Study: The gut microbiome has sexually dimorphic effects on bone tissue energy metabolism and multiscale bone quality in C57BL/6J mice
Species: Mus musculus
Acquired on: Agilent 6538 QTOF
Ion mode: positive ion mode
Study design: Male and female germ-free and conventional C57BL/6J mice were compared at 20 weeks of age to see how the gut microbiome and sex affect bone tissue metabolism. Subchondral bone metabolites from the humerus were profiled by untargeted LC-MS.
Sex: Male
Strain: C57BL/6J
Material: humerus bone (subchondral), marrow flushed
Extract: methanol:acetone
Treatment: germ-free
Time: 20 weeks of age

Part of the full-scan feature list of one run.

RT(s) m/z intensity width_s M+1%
210 871.798 4.7e3 20 -
212 744.839 5.7e3 19 -
212 625.854 5.5e3 38 -
212 855.817 4.2e3 19 -
213 174.934 5.6e3 22 -
213 719.843 4.9e3 27 -
213 103.998 3.7e3 12 -
213 514.872 3.5e3 16 -
213 938.774 3.3e3 10 -
214 828.802 4.4e3 19 -
214 1007.767 2.9e3 8 -
216 854.810 5.9e3 22 -
216 573.332 5.4e3 11 -
216 111.088 4.1e3 18 -
216 922.793 4.0e3 12 -
217 896.793 4.6e3 16 -
217 803.813 4.2e3 15 -
217 802.797 4.0e3 15 -
217 776.790 3.7e3 11 -
218 718.835 5.6e3 20 -
218 217.103 5.5e3 10 -
218 870.783 3.8e3 8 -
218 844.782 3.8e3 5 -
220 598.842 4.4e3 16 -
221 488.867 5.8e3 26 -
221 595.349 3.9e3 8 -
222 164.139 5.3e3 35 -
222 628.398 4.5e3 7 -
224 610.859 5.4e3 11 -
224 208.886 5.3e3 8 -
224 511.209 4.2e3 10 -
224 604.780 3.7e3 11 -
224 618.844 3.7e3 10 -
225 596.750 3.0e3 8 -
227 104.289 4.6e3 5 -
227 222.864 4.4e3 11 -
227 416.797 3.2e3 7 -
228 104.339 4.3e3 8 -
228 342.862 3.6e3 10 -
229 604.318 5.0e3 5 -
232 103.092 5.3e3 22 -
232 426.825 5.2e3 15 -
235 266.193 5.0e3 7 -
236 111.088 4.5e3 27 -
236 658.398 4.0e3 10 -
236 698.771 3.9e3 12 -
236 104.381 3.7e3 14 -
236 104.399 3.7e3 15 -
236 562.797 3.5e3 14 -
236 630.789 3.3e3 11 -
237 135.102 5.5e3 30 -
237 478.838 3.5e3 19 -
237 105.150 3.0e3 20 -
239 116.102 4.7e3 15 -
240 436.856 5.7e3 33 -
240 352.897 4.9e3 19 -
240 614.810 4.7e3 20 -
242 616.355 6.0e3 11 -
242 430.908 5.5e3 22 -
242 262.157 5.4e3 11 -
243 101.058 5.4e3 31 -
243 368.864 4.7e3 19 -
244 694.430 5.7e3 10 -
244 104.257 5.4e3 8 -
246 126.019 5.0e3 7 -
246 702.417 4.2e3 10 -
247 106.062 5.6e3 82 -
251 708.800 4.8e3 25 -
251 582.856 4.2e3 16 -
252 734.802 6.0e3 8 -
252 488.867 4.7e3 23 -
252 650.843 3.9e3 18 -
252 854.804 3.2e3 5 -
254 640.812 5.6e3 25 -
254 572.824 5.0e3 22 -
254 102.187 4.9e3 38 -
254 724.778 4.6e3 7 -
254 131.959 4.5e3 31 -
254 750.783 4.4e3 20 -
254 802.797 4.2e3 8 -
254 692.827 4.1e3 22 -
254 760.812 3.7e3 16 -
255 598.833 5.1e3 16 -
255 776.790 4.6e3 20 -
255 886.755 4.1e3 8 -
255 870.779 3.7e3 10 -
257 274.870 5.8e3 10 -
257 716.441 5.3e3 7 -
258 169.168 4.8e3 48 -
259 116.102 5.7e3 37 -
261 240.241 5.6e3 20 -
262 326.210 4.8e3 5 -
262 139.910 4.5e3 27 -
262 394.199 4.3e3 7 -
263 370.175 5.8e3 5 -
263 659.889 5.5e3 7 -
265 654.379 6.0e3 7 -
265 187.955 4.2e3 11 -
266 130.155 4.7e3 40 -
266 216.918 3.5e3 5 -
267 182.075 5.3e3 7 -
267 332.953 4.8e3 8 -
267 539.262 3.8e3 10 -
269 738.455 5.6e3 8 -
270 316.980 5.0e3 11 -
270 148.000 4.9e3 11 -
274 182.080 5.5e3 8 -
274 217.103 5.0e3 26 -
274 118.082 4.2e3 11 -
274 673.917 3.4e3 7 -
274 176.141 2.5e3 18 -
276 131.046 3.9e3 12 -
276 229.149 3.4e3 11 -
277 347.287 4.9e3 7 -
277 740.451 4.3e3 8 -
277 760.467 3.9e3 7 -
278 214.222 5.5e3 15 -
278 172.130 3.8e3 5 -
278 285.900 3.0e3 12 -
280 134.016 5.4e3 16 -
281 752.480 4.0e3 7 88
282 201.226 4.9e3 7 -
282 123.939 3.6e3 56 -
284 157.166 5.6e3 20 -
284 124.365 3.9e3 10 -
284 126.124 3.3e3 18 -
284 145.166 2.8e3 16 -
285 750.535 5.9e3 15 52
285 706.395 4.7e3 7 62
285 776.548 4.0e3 14 -
285 774.534 3.9e3 7 -
285 770.503 3.2e3 10 -
285 283.066 2.4e3 8 -
286 752.547 5.6e3 14 -
286 746.501 5.2e3 10 -
286 772.512 3.7e3 14 -
286 479.241 2.8e3 7 -
286 151.126 2.7e3 19 -
286 836.509 2.0e3 11 -
286 124.609 1.7e3 14 -
288 124.439 3.3e3 25 -
288 810.492 2.9e3 5 -
288 229.976 2.7e3 19 -
289 786.494 4.6e3 10 -
289 123.154 4.1e3 140 -
289 281.839 3.4e3 45 -
289 157.105 2.7e3 5 -
289 124.555 2.4e3 16 -
291 124.369 4.2e3 7 -
291 192.020 3.8e3 19 -
291 762.492 3.3e3 8 -
291 124.446 3.1e3 7 -
292 726.530 3.9e3 10 -
292 774.495 3.7e3 7 76
292 774.524 3.5e3 5 -
292 198.121 3.3e3 23 -
292 198.860 2.7e3 14 -
293 744.545 3.4e3 11 -
295 124.431 3.5e3 18 -
295 169.168 2.2e3 10 -
295 760.477 2.0e3 5 -
297 179.997 4.8e3 11 -
297 720.421 4.4e3 10 -
297 271.960 4.4e3 27 -
297 102.053 3.4e3 25 -
297 164.139 2.5e3 12 -
299 136.057 2.0e3 10 -
300 124.377 3.7e3 14 -
301 192.155 5.0e3 59 -
301 125.154 2.3e3 65 -
301 226.173 2.0e3 7 -
303 158.066 1.7e3 10 -
304 124.315 4.8e3 12 -
304 796.503 2.1e3 8 -
306 196.860 3.8e3 72 -
306 124.528 2.2e3 8 -
307 856.536 6.0e3 8 51
307 425.748 4.0e3 5 -
307 124.613 1.8e3 20 -
308 742.430 2.9e3 7 -
308 217.103 2.9e3 5 -
308 432.686 2.3e3 30 -
310 371.320 2.7e3 8 -
310 270.792 2.0e3 15 -
311 768.535 1.8e3 8 -
311 552.261 1.8e3 8 -
312 176.002 3.2e3 12 -
312 116.102 3.0e3 16 -
312 858.521 1.8e3 11 -
314 343.287 5.1e3 10 -
314 283.833 2.9e3 75 -
314 554.282 2.6e3 8 -
314 199.985 1.7e3 19 -
315 530.279 5.7e3 12 -
315 240.230 3.9e3 8 -
315 124.353 3.3e3 18 -
315 365.273 3.2e3 7 -
315 430.692 2.8e3 27 -
315 314.773 2.1e3 37 -
315 818.522 2.0e3 5 -
315 126.965 2.0e3 5 -
316 138.052 3.2e3 7 -
316 813.534 2.4e3 25 -
318 836.532 4.9e3 26 66
318 164.925 3.6e3 112 -
318 138.904 3.2e3 63 -
318 124.594 1.6e3 16 -
319 258.812 4.4e3 71 -
319 198.855 3.7e3 44 -
319 158.092 2.2e3 34 -
321 812.533 5.0e3 19 -
321 198.121 2.0e3 8 -
322 447.761 4.9e3 8 -
322 872.534 3.8e3 8 -
322 151.126 3.5e3 38 -
322 900.560 3.0e3 7 -
322 893.463 3.0e3 7 -
322 374.732 2.0e3 8 -
322 124.679 1.3e3 12 -
323 788.534 2.8e3 26 45
323 106.062 2.2e3 11 -
325 838.542 2.0e3 22 -
326 132.099 3.2e3 18 -
326 166.079 3.0e3 10 -
326 140.899 2.1e3 18 -
327 130.048 4.8e3 29 -
327 124.613 1.3e3 5 -
329 124.322 3.2e3 10 -
329 124.408 2.7e3 12 -
329 102.053 2.7e3 18 -
329 217.103 2.7e3 11 -
329 124.524 2.2e3 12 -
329 328.727 1.6e3 11 -
330 207.010 2.2e3 12 -
330 176.141 1.9e3 15 -
331 100.074 2.7e3 35 -
333 475.321 4.7e3 7 -
333 257.141 3.6e3 10 -
333 124.458 2.1e3 14 -
334 464.308 5.4e3 12 -
334 124.280 3.8e3 7 -
334 226.173 2.1e3 23 -
336 916.553 2.7e3 5 -
336 482.253 2.5e3 7 -
336 361.269 2.3e3 7 -
336 528.302 2.1e3 12 -
337 483.790 5.9e3 7 -
337 469.772 5.4e3 8 -
337 480.239 5.3e3 10 -
337 548.264 3.6e3 11 -
337 530.319 1.7e3 7 -
338 524.265 3.0e3 12 -
341 478.282 4.1e3 11 -
341 177.019 2.8e3 19 -
341 151.126 2.4e3 5 -
344 141.134 2.5e3 22 -
344 384.687 2.5e3 35 -
345 124.512 2.0e3 22 -
346 931.514 3.2e3 14 91
346 476.269 2.5e3 8 -
346 211.993 2.3e3 12 -
346 124.901 2.0e3 23 -
346 257.242 1.9e3 37 -
348 139.117 4.8e3 54 -
348 124.357 3.3e3 12 -
348 198.125 3.1e3 18 -
348 198.855 2.5e3 10 -
348 107.070 2.3e3 15 -
348 472.126 1.9e3 8 -
349 124.210 5.6e3 25 -
349 887.553 2.8e3 14 64
351 493.105 4.8e3 14 -
351 124.311 4.2e3 16 -
351 965.540 3.7e3 7 -
351 502.253 3.1e3 5 -
351 247.070 2.5e3 5 -
351 123.939 1.9e3 19 -
352 124.202 5.9e3 15 -
352 124.253 4.6e3 26 -
352 137.917 3.7e3 15 -
352 124.330 3.7e3 23 -
352 124.415 3.0e3 10 -
353 878.556 4.9e3 8 61
353 124.280 4.3e3 15 -
353 310.016 3.7e3 35 -
353 440.308 3.5e3 7 -
353 141.933 2.8e3 45 -
353 124.516 2.3e3 11 -
353 288.032 2.1e3 10 -
353 124.505 1.9e3 8 -
356 460.262 3.4e3 20 -
356 104.954 2.6e3 22 -
360 506.353 5.5e3 11 -
361 816.573 6.0e3 8 -
361 888.506 3.5e3 7 -
361 814.556 3.5e3 5 -
363 361.163 5.4e3 7 -
364 862.498 4.4e3 11 -
364 791.564 3.6e3 11 -
365 778.526 4.6e3 8 -
365 124.260 3.4e3 8 -
367 339.176 3.5e3 5 -
368 337.161 4.5e3 10 -
368 838.502 4.3e3 7 -
368 407.744 4.0e3 5 -
368 840.512 4.0e3 5 -
370 730.529 5.6e3 5 -
372 707.532 3.7e3 7 -
372 124.412 2.1e3 14 -
372 122.141 2.1e3 150 -
374 113.935 5.7e3 41 -
374 130.155 2.6e3 42 -
374 124.338 2.4e3 14 -
375 217.103 4.7e3 50 -
375 128.140 2.4e3 42 -
375 254.821 2.3e3 16 -
376 281.839 1.5e3 15 -
378 124.210 3.0e3 19 -
378 124.901 2.0e3 12 -
380 137.917 4.0e3 15 -
380 124.361 2.0e3 10 -
380 526.306 1.9e3 16 -
380 283.833 1.5e3 10 -
382 124.322 2.2e3 11 -
382 124.419 1.7e3 7 -
382 124.435 1.6e3 18 -
383 104.951 3.3e3 16 -
385 122.903 5.7e3 89 -
385 220.064 2.4e3 8 -
386 124.229 2.7e3 19 -
386 102.088 2.2e3 33 -
386 141.134 2.1e3 12 -
387 174.952 2.1e3 38 -
387 127.971 1.9e3 41 -
387 127.959 1.6e3 37 -
389 121.086 3.0e3 67 -
389 113.068 1.7e3 11 -
389 123.939 1.4e3 19 -
390 137.922 3.4e3 30 -
390 568.289 3.3e3 8 -
390 131.959 3.1e3 27 -
391 141.933 3.9e3 89 -
393 245.095 1.6e3 11 -
394 166.128 4.7e3 14 -
394 138.965 2.2e3 18 -
395 813.673 5.8e3 8 60
395 811.661 4.9e3 7 -
395 815.688 3.6e3 8 -
395 835.654 2.6e3 5 -
395 141.978 1.5e3 19 -
395 132.928 1.5e3 8 -
397 182.958 2.8e3 31 -
397 216.918 2.0e3 37 -
400 120.968 4.7e3 19 -
400 104.951 3.4e3 15 -
401 113.935 5.4e3 30 -
401 210.013 4.1e3 25 -
401 158.959 1.8e3 31 -
402 124.311 2.3e3 20 -
402 343.281 2.1e3 5 -
404 579.838 5.7e3 7 -
404 590.302 3.1e3 5 -
404 102.053 2.7e3 26 -
404 198.121 2.5e3 22 -
404 114.088 1.8e3 35 -
405 278.074 5.9e3 22 -
405 137.917 3.0e3 19 -
405 124.183 2.5e3 45 -
405 245.095 1.6e3 7 -
405 250.856 1.2e3 11 -
406 217.097 4.8e3 41 -
406 295.147 1.8e3 20 -
406 124.901 1.5e3 19 -
408 226.948 2.0e3 8 -
409 131.959 3.3e3 10 -
410 591.317 3.6e3 10 -
410 117.957 3.3e3 110 -
410 108.910 1.8e3 10 -
412 160.947 4.3e3 46 -
412 126.997 3.9e3 44 -
412 100.939 1.5e3 18 -
413 128.960 5.8e3 108 -
413 480.338 4.1e3 5 -
415 104.954 4.0e3 41 -
415 570.346 3.6e3 11 -
415 124.280 1.7e3 11 -
415 172.952 1.6e3 10 -
416 601.850 5.0e3 7 -
416 120.964 4.6e3 22 -
417 184.070 3.6e3 16 -
417 105.107 3.4e3 15 -
417 240.095 3.2e3 12 -
417 125.964 2.5e3 25 -
417 213.861 1.9e3 19 -
419 116.970 2.9e3 169 -
420 542.311 4.2e3 10 -
421 314.027 5.1e3 10 -
421 112.987 1.8e3 15 -
423 116.947 4.4e3 65 -
423 148.529 3.7e3 7 -
